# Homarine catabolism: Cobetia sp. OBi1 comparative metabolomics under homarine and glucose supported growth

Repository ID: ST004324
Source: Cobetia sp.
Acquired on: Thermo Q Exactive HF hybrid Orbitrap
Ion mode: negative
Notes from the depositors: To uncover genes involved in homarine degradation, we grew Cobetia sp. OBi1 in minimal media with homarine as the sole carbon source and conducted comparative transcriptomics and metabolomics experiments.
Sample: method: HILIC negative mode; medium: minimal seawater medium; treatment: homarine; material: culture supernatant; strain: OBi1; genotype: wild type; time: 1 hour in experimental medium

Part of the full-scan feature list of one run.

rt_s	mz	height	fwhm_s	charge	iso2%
1216	112.014	6.0e4	8	-	-
1216	135.035	5.7e4	6	-	-
1216	203.058	5.5e4	8	-	-
1217	126.019	5.0e4	8	-	-
1218	215.069	6.6e4	11	-	-
1218	246.100	5.2e4	8	-	-
1219	154.062	7.3e4	11	-	-
1219	156.041	7.2e4	8	-	-
1219	116.034	6.0e4	20	-	-
1221	232.084	7.9e4	9	-	-
1221	107.037	7.7e4	8	-	-
1221	241.085	7.0e4	7	-	-
1221	243.100	6.5e4	11	-	-
1221	63.961	5.3e4	5	-	-
1222	196.063	1.0e5	15	-	-
1222	176.046	6.2e4	15	-	-
1223	250.948	9.3e4	29	-	-
1223	328.926	9.0e4	15	-	-
1223	158.072	7.7e4	21	-	-
1223	159.030	7.1e4	31	-	-
1223	94.040	6.4e4	10	-	-
1224	96.008	1.7e5	32	-	-
1224	104.024	9.2e4	19	-	-
1224	219.175	9.1e4	9	-	-
1224	61.027	8.7e4	19	-	-
1224	154.959	5.4e4	10	-	-
1224	93.020	5.4e4	6	-	-
1225	61.036	8.7e4	7	-	-
1225	192.972	7.4e4	21	-	-
1225	230.105	6.6e4	13	-	-
1225	162.960	6.4e4	7	-	-
1225	115.050	6.4e4	10	-	-
1226	137.940	3.6e5	70	-	-
1226	61.009	9.7e4	11	-	-
1226	227.114	9.2e4	28	-	-
1226	152.035	7.4e4	17	-	-
1226	191.975	7.0e4	12	-	-
1227	159.011	6.2e4	16	-	-
1227	154.947	5.1e4	6	-	-
1228	265.149	2.5e5	6	-	-
